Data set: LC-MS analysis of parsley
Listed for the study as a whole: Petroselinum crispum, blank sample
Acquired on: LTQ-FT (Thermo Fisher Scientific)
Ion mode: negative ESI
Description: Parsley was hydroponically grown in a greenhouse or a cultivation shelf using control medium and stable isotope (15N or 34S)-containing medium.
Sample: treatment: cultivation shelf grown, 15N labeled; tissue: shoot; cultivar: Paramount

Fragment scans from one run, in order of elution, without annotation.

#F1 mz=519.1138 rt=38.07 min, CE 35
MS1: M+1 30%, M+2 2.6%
	243.187; 4
	271.051; 9
	272.872; 2
	285.174; 12
	286.138; 3
	299.157; 7
	300.171; 2
	314.047; 100
	315.085; 32
	329.199; 5
	357.210; 25
	459.258; 4

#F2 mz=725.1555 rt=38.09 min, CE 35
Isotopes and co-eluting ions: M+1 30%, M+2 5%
	519.219; 37
	520.225; 100
	521.306; 56
	561.169; 4
	562.244; 11
	563.252; 7
	586.281; 3
	587.292; 3
	604.140; 6
	605.170; 3
	681.333; 5
	682.232; 35
	683.351; 28

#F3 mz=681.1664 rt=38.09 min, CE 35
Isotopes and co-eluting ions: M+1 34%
	300.139; 3
	315.087; 55
	357.195; 6
	476.206; 6
	477.248; 16
	519.180; 100
	561.234; 9

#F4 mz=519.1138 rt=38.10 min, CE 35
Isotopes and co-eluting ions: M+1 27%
	243.153; 4
	271.030; 9
	285.017; 13
	286.026; 3
	299.099; 8
	300.135; 6
	314.057; 100
	315.081; 35
	329.070; 4
	357.154; 26
	459.237; 4

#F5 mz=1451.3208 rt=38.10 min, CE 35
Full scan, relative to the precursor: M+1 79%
	581.484; 100

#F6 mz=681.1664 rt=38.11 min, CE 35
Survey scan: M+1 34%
	300.000; 5
	315.147; 59
	316.130; 33
	357.066; 9
	358.165; 5
	476.311; 6
	477.172; 20
	478.249; 20
	505.309; 4
	519.211; 89
	520.217; 100
	561.238; 9
	562.318; 11
	664.474; 3

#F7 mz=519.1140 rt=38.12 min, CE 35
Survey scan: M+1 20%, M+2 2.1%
	243.141; 3
	257.088; 3
	271.152; 10
	285.069; 13
	286.074; 4
	299.135; 7
	300.129; 5
	314.078; 100
	315.193; 36
	329.188; 5
	357.207; 25
	387.179; 3
	459.196; 4

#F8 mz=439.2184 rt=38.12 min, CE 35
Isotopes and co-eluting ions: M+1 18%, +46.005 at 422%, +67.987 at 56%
	161.039; 9
	233.057; 2
	293.221; 2
	307.183; 100
	393.336; 5

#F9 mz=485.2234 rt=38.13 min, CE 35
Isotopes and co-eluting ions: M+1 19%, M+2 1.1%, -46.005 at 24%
	439.314; 42
	440.393; 100
	442.210; 4

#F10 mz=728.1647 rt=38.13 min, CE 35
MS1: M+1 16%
	479.452; 2
	519.280; 32
	520.204; 54
	521.213; 100
	522.287; 69
	561.817; 6
	563.035; 13
	564.184; 9
	586.287; 2
	587.583; 6
	588.275; 4
	605.120; 7
	606.021; 4
	682.096; 9
	683.227; 40
	684.322; 48
	709.447; 3
	710.281; 2

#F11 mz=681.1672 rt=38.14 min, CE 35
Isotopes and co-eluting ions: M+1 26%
	300.146; 4
	301.056; 2
	315.077; 56
	316.076; 38
	357.119; 7
	358.193; 7
	476.257; 4
	477.189; 15
	478.263; 16
	519.203; 72
	520.226; 100
	561.391; 6
	562.318; 7

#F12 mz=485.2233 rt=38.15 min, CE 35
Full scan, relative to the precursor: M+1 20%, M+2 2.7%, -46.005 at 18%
	291.306; 2
	342.168; 3
	439.460; 74
	440.342; 100
	442.264; 2

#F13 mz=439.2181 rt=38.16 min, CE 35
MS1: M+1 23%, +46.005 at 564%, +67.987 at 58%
	160.950; 10
	307.162; 100
	393.448; 2

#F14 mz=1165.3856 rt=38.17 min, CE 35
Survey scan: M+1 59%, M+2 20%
	533.087; 14
	779.405; 28
	846.361; 43
	966.746; 100
	1100.560; 15
	1120.721; 68
	1129.374; 10
	1149.448; 16

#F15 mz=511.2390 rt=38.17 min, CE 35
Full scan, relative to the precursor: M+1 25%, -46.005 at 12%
	335.186; 3
	361.235; 3
	379.274; 11
	465.317; 100
	493.307; 4

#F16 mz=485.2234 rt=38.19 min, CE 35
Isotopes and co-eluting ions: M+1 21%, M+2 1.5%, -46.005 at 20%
	439.301; 26
	440.364; 100
	442.212; 6

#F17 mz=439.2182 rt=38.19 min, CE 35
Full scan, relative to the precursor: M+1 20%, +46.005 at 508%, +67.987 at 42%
	160.945; 10
	232.995; 2
	307.271; 100
	393.227; 3

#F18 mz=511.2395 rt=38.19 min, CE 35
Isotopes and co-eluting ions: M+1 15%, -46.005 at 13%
	335.326; 3
	379.174; 6
	465.307; 100
	493.370; 3

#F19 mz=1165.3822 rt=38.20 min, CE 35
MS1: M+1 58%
	487.179; 42
	543.368; 29
	777.685; 22
	847.459; 22
	918.407; 74
	1026.818; 46
	1033.428; 27
	1101.254; 100
	1119.704; 10
	1120.424; 30
	1146.802; 25
	1147.458; 69

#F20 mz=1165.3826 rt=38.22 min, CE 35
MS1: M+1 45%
	887.453; 29
	962.082; 12
	970.600; 34
	1016.853; 97
	1103.277; 15
	1113.527; 12
	1119.990; 9
	1120.817; 100
	1135.392; 19
	1146.116; 26
	1147.495; 19

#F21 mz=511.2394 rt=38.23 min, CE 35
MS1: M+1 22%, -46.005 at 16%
	379.369; 7
	465.296; 100

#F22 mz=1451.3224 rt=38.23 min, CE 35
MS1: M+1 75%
	725.117; 66
	1072.685; 22
	1389.617; 100

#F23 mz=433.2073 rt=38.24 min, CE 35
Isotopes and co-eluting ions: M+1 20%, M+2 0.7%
	143.042; 12
	161.009; 23
	179.045; 47
	208.038; 5
	224.951; 37
	226.148; 10
	253.214; 53
	271.117; 98
	272.220; 24
	300.921; 13
	318.250; 13
	321.098; 25
	333.143; 5
	333.940; 7
	361.243; 23
	362.133; 11
	375.460; 26
	387.172; 100
	388.218; 51
	389.310; 8
	397.365; 86
	398.157; 7
	415.223; 97
	416.274; 56

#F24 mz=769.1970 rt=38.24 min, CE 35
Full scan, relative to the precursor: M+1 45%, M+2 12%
	225.187; 3
	268.055; 11
	269.068; 48
	283.188; 20
	311.026; 10
	323.134; 3
	341.105; 5
	383.243; 3
	485.207; 5
	575.207; 7
	593.339; 100
	701.296; 3

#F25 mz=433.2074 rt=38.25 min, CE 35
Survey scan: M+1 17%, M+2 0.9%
	161.011; 9
	178.993; 13
	179.999; 2
	207.102; 4
	225.031; 4
	270.989; 5
	369.121; 2
	387.236; 100
	397.179; 4
	415.201; 4

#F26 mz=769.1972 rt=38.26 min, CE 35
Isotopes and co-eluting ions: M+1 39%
	225.143; 2
	239.167; 3
	267.204; 3
	268.092; 17
	269.047; 45
	283.185; 14
	311.178; 10
	323.159; 2
	327.189; 3
	341.071; 4
	397.251; 3
	485.315; 5
	575.297; 11
	593.239; 100
	607.310; 3
	701.315; 3

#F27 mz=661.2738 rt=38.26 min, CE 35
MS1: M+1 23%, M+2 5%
	387.277; 100
	410.239; 12
	413.035; 14
	417.117; 50
	546.469; 31
	599.265; 72
	643.631; 87

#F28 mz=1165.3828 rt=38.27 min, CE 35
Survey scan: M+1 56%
	365.228; 14
	442.001; 30
	490.236; 17
	530.177; 49
	602.072; 96
	692.148; 34
	704.210; 10
	778.317; 4
	791.581; 10
	875.474; 28
	905.791; 6
	950.742; 27
	1033.343; 7
	1049.254; 19
	1091.644; 43
	1121.541; 100
	1122.231; 55
	1134.671; 35
	1136.002; 35
	1136.665; 57

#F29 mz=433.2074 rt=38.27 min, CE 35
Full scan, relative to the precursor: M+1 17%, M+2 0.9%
	161.125; 9
	193.023; 5
	225.228; 10
	241.290; 3
	267.321; 9
	271.159; 14
	272.177; 19
	300.129; 4
	334.040; 6
	346.404; 3
	358.273; 4
	368.452; 5
	387.095; 27
	388.183; 100
	390.037; 4
	391.431; 6
	405.902; 4
	412.319; 14

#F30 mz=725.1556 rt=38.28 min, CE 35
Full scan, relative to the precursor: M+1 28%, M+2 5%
	477.176; 2
	519.207; 100
	561.230; 11
	585.240; 4
	603.082; 5
	681.210; 35

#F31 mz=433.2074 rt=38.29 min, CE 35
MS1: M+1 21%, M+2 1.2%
	161.018; 10
	179.099; 5
	224.989; 9
	271.115; 9
	300.134; 3
	301.283; 3
	387.093; 100
	397.670; 2
	415.333; 6

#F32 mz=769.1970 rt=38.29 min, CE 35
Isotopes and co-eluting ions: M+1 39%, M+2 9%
	225.217; 4
	268.160; 11
	269.072; 44
	283.062; 14
	311.095; 8
	323.024; 4
	327.133; 3
	341.186; 3
	383.177; 3
	397.264; 2
	485.245; 5
	575.262; 7
	593.261; 100
	607.245; 2
	701.355; 3

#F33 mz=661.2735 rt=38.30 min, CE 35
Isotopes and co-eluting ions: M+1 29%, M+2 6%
	332.120; 42
	434.370; 20
	499.441; 55
	541.053; 48
	599.359; 19
	617.458; 100
	643.285; 15

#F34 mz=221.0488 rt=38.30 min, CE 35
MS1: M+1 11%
	120.983; 100

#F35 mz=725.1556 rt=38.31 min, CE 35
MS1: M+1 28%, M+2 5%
	477.259; 3
	519.199; 100
	561.243; 10
	585.220; 3
	603.048; 4
	681.274; 32

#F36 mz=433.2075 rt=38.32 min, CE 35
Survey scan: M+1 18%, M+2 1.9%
	161.046; 4
	178.963; 3
	225.156; 6
	271.220; 7
	299.199; 2
	384.962; 2
	387.235; 100

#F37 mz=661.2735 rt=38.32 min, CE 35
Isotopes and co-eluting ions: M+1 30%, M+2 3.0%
	191.106; 38
	337.213; 100
	451.325; 65
	559.146; 100
	617.503; 26
	644.551; 86

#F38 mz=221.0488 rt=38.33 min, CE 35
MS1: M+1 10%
	120.962; 100

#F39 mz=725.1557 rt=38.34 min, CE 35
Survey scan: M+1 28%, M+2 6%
	477.184; 3
	519.216; 100
	561.186; 12
	585.201; 3
	603.026; 5
	681.186; 30

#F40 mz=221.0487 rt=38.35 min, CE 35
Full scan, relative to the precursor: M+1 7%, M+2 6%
	120.874; 100
